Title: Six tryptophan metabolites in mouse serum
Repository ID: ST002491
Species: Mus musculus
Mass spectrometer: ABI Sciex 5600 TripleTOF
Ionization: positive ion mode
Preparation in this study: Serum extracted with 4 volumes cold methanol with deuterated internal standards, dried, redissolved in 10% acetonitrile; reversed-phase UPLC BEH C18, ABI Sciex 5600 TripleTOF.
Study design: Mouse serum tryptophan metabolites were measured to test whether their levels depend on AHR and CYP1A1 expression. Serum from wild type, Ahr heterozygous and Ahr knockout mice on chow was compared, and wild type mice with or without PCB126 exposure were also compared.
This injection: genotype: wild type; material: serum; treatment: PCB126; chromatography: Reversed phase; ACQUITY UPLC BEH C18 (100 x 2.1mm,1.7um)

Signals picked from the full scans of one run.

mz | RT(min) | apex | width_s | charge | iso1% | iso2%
110.0084 | 0.87 | 6.8e3 | 10 | - | - | -
158.9634 | 0.99 | 1.8e4 | 7 | - | - | -
80.9473 | 1.03 | 5.7e3 | 7 | - | - | -
203.0528 | 1.07 | 4.4e5 | 10 | 1 | 10 | 3
383.1169 | 1.07 | 1.6e5 | 10 | 1 | 17 | -
175.1183 | 1.07 | 1.5e4 | 10 | - | - | -
169.0578 | 1.07 | 9.3e3 | 7 | - | - | -
490.6536 | 1.07 | 8.4e3 | 7 | - | - | -
372.7388 | 1.07 | 7.6e3 | 7 | - | - | -
191.0402 | 1.07 | 5.9e3 | 7 | - | - | -
256.8209 | 1.07 | 5.4e3 | 7 | - | - | -
254.8235 | 1.07 | 4.1e3 | 7 | - | - | -
140.0679 | 1.11 | 1.3e4 | 7 | - | - | -
325.1125 | 1.11 | 7.7e3 | 7 | - | - | -
441.0756 | 1.11 | 7.4e3 | 7 | - | - | -
97.0285 | 1.11 | 6.4e3 | 7 | - | - | -
163.1150 | 1.11 | 4.4e3 | 7 | - | - | -
85.0281 | 1.11 | 3.8e3 | 7 | - | - | -
443.0711 | 1.11 | 3.5e3 | 7 | - | - | -
145.0493 | 1.11 | 2.8e3 | 7 | - | - | -
127.0378 | 1.11 | 2.3e3 | 10 | - | - | -
427.0950 | 1.15 | 1.6e4 | 7 | - | - | -
449.0787 | 1.15 | 1.2e4 | 7 | - | - | -
471.0601 | 1.15 | 7.4e3 | 7 | - | - | -
276.1197 | 1.15 | 7.1e3 | 7 | - | - | -
146.1170 | 1.15 | 6.6e3 | 7 | - | - | -
493.0402 | 1.15 | 5.9e3 | 7 | - | - | -
515.0219 | 1.15 | 4.1e3 | 7 | - | - | -
298.1017 | 1.15 | 3.7e3 | 7 | - | - | -
144.1019 | 1.19 | 3.1e4 | 7 | - | - | -
187.0582 | 1.23 | 2.6e3 | 10 | - | - | -
569.3895 | 1.23 | 2.5e3 | 278 | - | - | -
197.0534 | 1.27 | 1.0e4 | 7 | - | - | -
336.1404 | 1.31 | 3.8e3 | 7 | - | - | -
118.0862 | 1.39 | 6.1e4 | 7 | - | - | -
217.0688 | 1.39 | 4.6e4 | 10 | - | - | -
204.1235 | 1.43 | 3.4e5 | 7 | 1 | 12 | 1
307.0842 | 1.43 | 2.3e5 | 7 | 2 | 30 | -
308.0848 | 1.43 | 4.5e4 | 7 | - | - | -
484.1174 | 1.43 | 2.2e4 | 7 | - | - | -
385.1295 | 1.43 | 2.1e4 | 12 | - | - | -
150.0582 | 1.43 | 1.8e4 | 7 | - | - | -
278.5736 | 1.43 | 1.1e4 | 10 | - | - | -
158.1178 | 1.43 | 9.2e3 | 7 | - | - | -
667.0760 | 1.43 | 9.0e3 | 7 | - | - | -
280.1393 | 1.43 | 8.6e3 | 7 | - | - | -
308.5847 | 1.43 | 8.2e3 | 10 | - | - | -
130.0858 | 1.43 | 7.6e3 | 12 | - | - | -
455.0909 | 1.43 | 7.0e3 | 7 | - | - | -
304.1509 | 1.43 | 6.0e3 | 7 | - | - | -
657.1232 | 1.43 | 4.7e3 | 7 | - | - | -
262.1295 | 1.43 | 4.2e3 | 10 | - | - | -
578.1182 | 1.43 | 3.4e3 | 7 | - | - | -
755.0920 | 1.43 | 2.7e3 | 7 | - | - | -
333.0872 | 1.47 | 4.6e4 | 7 | 1 | 20 | 8
215.0165 | 1.47 | 1.4e4 | 17 | - | - | -
355.0701 | 1.47 | 7.5e3 | 12 | 1 | 26 | -
271.1491 | 1.47 | 3.7e3 | 17 | - | - | -
686.4765 | 1.47 | 2.3e3 | 17 | - | - | -
627.4318 | 1.51 | 2.4e3 | 278 | - | - | -
233.9826 | 1.55 | 6.1e3 | 14 | 1 | 28 | -
205.9871 | 1.55 | 2.8e3 | 10 | - | - | -
335.9778 | 1.59 | 7.9e3 | 14 | 1 | 21 | -
307.0838 | 1.67 | 1.5e5 | 10 | 2 | 43 | -
613.1594 | 1.67 | 1.2e5 | 7 | 1 | 61 | 14
635.1418 | 1.67 | 1.7e4 | 7 | 1 | 27 | 16
484.1170 | 1.67 | 1.4e4 | 10 | 1 | 23 | 15
385.1296 | 1.67 | 1.1e4 | 7 | - | - | -
202.1805 | 1.67 | 9.1e3 | 10 | - | - | -
667.0773 | 1.67 | 4.8e3 | 10 | - | - | -
666.0708 | 1.67 | 4.5e3 | 7 | - | - | -
334.0439 | 1.67 | 3.2e3 | 12 | - | - | -
275.5677 | 1.67 | 2.6e3 | 7 | - | - | -
298.5699 | 1.67 | 2.4e3 | 12 | - | - | -
229.1546 | 1.67 | 2.2e3 | 17 | - | - | -
182.0815 | 1.70 | 5.0e4 | 10 | 1 | 11 | -
165.0547 | 1.70 | 2.3e4 | 10 | 1 | 10 | -
136.0754 | 1.70 | 1.7e4 | 10 | 1 | 10 | -
290.1350 | 1.70 | 9.0e3 | 12 | - | - | -
267.0592 | 1.70 | 8.5e3 | 10 | - | - | -
171.1492 | 1.70 | 8.0e3 | 10 | - | - | -
455.0900 | 1.70 | 7.1e3 | 10 | 1 | 21 | -
123.0439 | 1.70 | 4.2e3 | 10 | - | - | -
147.0441 | 1.70 | 3.6e3 | 10 | - | - | -
113.0344 | 1.70 | 3.4e3 | 10 | - | - | -
267.1341 | 1.70 | 2.8e3 | 17 | 1 | 15 | -
711.1251 | 1.70 | 2.5e3 | 10 | - | - | -
538.1277 | 1.70 | 2.3e3 | 10 | - | - | -
333.0868 | 1.74 | 3.5e4 | 12 | 1 | 14 | -
248.1496 | 1.78 | 1.2e4 | 14 | 1 | 13 | -
271.1418 | 1.78 | 7.9e3 | 12 | 1 | 14 | -
101.0233 | 1.78 | 5.4e3 | 17 | - | - | -
275.0075 | 1.78 | 3.5e3 | 12 | - | - | -
407.9991 | 1.82 | 2.0e4 | 12 | 1 | 19 | 4
559.1507 | 1.82 | 6.3e3 | 12 | 1 | 24 | -
290.9795 | 1.82 | 5.6e3 | 14 | 1 | 20 | -
137.0455 | 1.82 | 5.4e3 | 17 | - | - | -
289.9726 | 1.82 | 4.5e3 | 17 | - | - | -
141.0155 | 1.82 | 3.5e3 | 17 | - | - | -
259.0305 | 1.82 | 2.4e3 | 12 | 1 | 26 | -
372.9763 | 1.82 | 2.3e3 | 14 | - | - | -
268.1043 | 2.18 | 6.7e3 | 29 | 1 | 16 | -
262.0135 | 2.18 | 3.6e3 | 14 | - | - | -
86.0963 | 2.26 | 2.0e4 | 38 | 1 | 6 | -
291.0703 | 2.30 | 9.7e3 | 19 | 1 | 17 | -
455.0886 | 2.30 | 2.4e3 | 17 | - | - | -
559.1515 | 2.34 | 6.6e3 | 14 | 1 | 26 | 11
269.0887 | 2.38 | 2.4e3 | 21 | - | - | -
445.1831 | 2.46 | 6.0e3 | 12 | - | - | -
132.1019 | 2.54 | 7.1e4 | 29 | 1 | 8 | -
160.0757 | 2.54 | 5.5e4 | 10 | 1 | 14 | -
177.1023 | 2.54 | 5.2e3 | 10 | - | - | -
294.1551 | 2.62 | 2.0e4 | 10 | 1 | 16 | -
276.1447 | 2.62 | 1.1e4 | 10 | 1 | 14 | -
641.1554 | 2.62 | 4.8e3 | 12 | 1 | 32 | -
339.1559 | 2.62 | 3.9e3 | 14 | - | - | -
191.0811 | 2.62 | 3.9e3 | 10 | - | - | -
469.1035 | 2.62 | 3.0e3 | 7 | - | - | -
245.1498 | 2.77 | 9.7e3 | 10 | 1 | 17 | -
302.1705 | 2.77 | 2.5e3 | 10 | - | - | -
367.1504 | 2.77 | 2.4e3 | 10 | - | - | -
265.0802 | 2.85 | 7.5e3 | 7 | - | - | -
247.1294 | 2.89 | 1.3e4 | 7 | - | - | -
279.1015 | 2.89 | 1.0e4 | 7 | - | - | -
308.1183 | 2.89 | 8.4e3 | 10 | - | - | -
311.1244 | 2.93 | 1.4e4 | 10 | 1 | 19 | -
166.0861 | 3.01 | 1.4e5 | 10 | 1 | 12 | 2
120.0803 | 3.01 | 1.2e5 | 10 | 1 | 10 | -
103.0540 | 3.01 | 6.2e3 | 10 | - | - | -
131.0488 | 3.01 | 5.5e3 | 10 | - | - | -
188.0680 | 3.01 | 5.4e3 | 10 | - | - | -
149.0591 | 3.01 | 3.9e3 | 10 | - | - | -
141.9583 | 3.05 | 2.7e3 | 119 | - | - | -
130.9660 | 3.05 | 2.3e3 | 50 | - | - | -
541.3953 | 3.09 | 2.2e3 | 19 | - | - | -
328.1393 | 3.21 | 3.0e3 | 10 | - | - | -
168.0629 | 3.25 | 3.6e3 | 7 | - | - | -
262.0861 | 3.33 | 1.2e4 | 7 | - | - | -
205.0157 | 3.33 | 5.4e3 | 7 | - | - | -
87.0802 | 3.33 | 3.4e3 | 7 | - | - | -
127.0726 | 3.33 | 2.4e3 | 10 | - | - | -
334.1337 | 3.45 | 5.1e3 | 10 | - | - | -
279.1341 | 3.57 | 6.2e3 | 12 | - | - | -
232.1546 | 3.64 | 9.5e4 | 10 | 1 | 15 | -
367.1506 | 3.76 | 4.0e3 | 14 | - | - | -
205.0973 | 3.80 | 1.4e5 | 7 | 1 | 18 | -
159.0917 | 3.80 | 9.3e3 | 7 | - | - | -
146.0598 | 3.80 | 8.1e3 | 7 | - | - | -
144.0801 | 3.80 | 5.3e3 | 7 | - | - | -
132.0803 | 3.80 | 4.0e3 | 7 | - | - | -
170.0601 | 3.80 | 2.9e3 | 7 | - | - | -
130.0655 | 3.80 | 2.5e3 | 10 | - | - | -
188.0705 | 3.84 | 1.7e5 | 7 | 1 | 23 | -
158.9613 | 3.88 | 3.0e3 | 238 | - | - | -
655.4254 | 3.88 | 2.2e3 | 36 | - | - | -
195.0812 | 4.28 | 1.6e4 | 7 | - | - | -
261.1453 | 4.36 | 3.4e4 | 10 | - | - | -
227.0892 | 4.40 | 8.7e3 | 14 | - | - | -
169.0860 | 4.40 | 2.9e3 | 14 | - | - | -
213.0739 | 4.52 | 3.3e3 | 10 | - | - | -
212.1396 | 4.63 | 4.7e3 | 7 | - | - | -
305.1572 | 4.67 | 4.1e3 | 10 | - | - | -
390.1877 | 4.71 | 2.3e3 | 10 | - | - | -
316.2127 | 4.83 | 3.6e4 | 7 | - | - | -
321.1665 | 4.87 | 4.9e3 | 12 | - | - | -
183.0632 | 4.87 | 3.7e3 | 10 | - | - | -
246.1701 | 4.99 | 5.2e3 | 10 | - | - | -
349.1844 | 5.11 | 2.3e3 | 7 | - | - | -
276.1261 | 5.11 | 2.2e3 | 7 | - | - | -
209.0787 | 5.23 | 3.6e4 | 10 | - | - | -
169.0858 | 5.23 | 8.8e3 | 10 | - | - | -
123.0802 | 5.23 | 4.5e3 | 10 | 1 | 12 | -
258.0188 | 5.23 | 2.4e3 | 7 | - | - | -
227.0895 | 5.31 | 1.1e4 | 7 | - | - | -
187.0967 | 5.31 | 6.3e3 | 10 | - | - | -
319.1741 | 5.35 | 2.3e3 | 10 | - | - | -
321.1661 | 5.47 | 1.1e4 | 10 | 1 | 16 | -
393.2100 | 5.47 | 4.2e3 | 14 | - | - | -
497.1336 | 5.55 | 4.5e3 | 7 | - | - | -
209.0786 | 5.59 | 3.8e4 | 7 | - | - | -
457.1815 | 5.59 | 1.1e4 | 7 | - | - | -
123.0801 | 5.59 | 4.5e3 | 10 | - | - | -
169.0856 | 5.59 | 4.4e3 | 12 | - | - | -
187.0964 | 5.59 | 3.8e3 | 17 | - | - | -
258.0192 | 5.59 | 3.5e3 | 10 | - | - | -
141.0910 | 5.59 | 2.9e3 | 14 | - | - | -
289.1622 | 5.66 | 4.1e3 | 10 | - | - | -
285.1314 | 5.70 | 6.8e3 | 7 | 1 | 14 | -
227.1277 | 5.70 | 2.7e3 | 12 | - | - | -
821.3694 | 5.74 | 2.6e5 | 7 | 2 | 86 | -
820.8676 | 5.74 | 1.4e5 | 7 | - | - | -
547.5811 | 5.74 | 5.4e4 | 7 | - | - | -
565.5545 | 5.74 | 4.3e4 | 7 | 1 | 10 | -
565.2192 | 5.74 | 2.0e4 | 7 | 1 | 52 | -
554.9085 | 5.74 | 1.8e4 | 7 | 3 | 106 | -
832.8619 | 5.74 | 1.3e4 | 7 | - | - | -
560.2309 | 5.74 | 1.1e4 | 7 | 3 | 87 | -
847.3250 | 5.74 | 9.5e3 | 7 | 2 | 135 | -
424.4178 | 5.74 | 7.4e3 | 7 | 2 | 49 | -
822.8736 | 5.74 | 6.8e3 | 7 | - | - | -
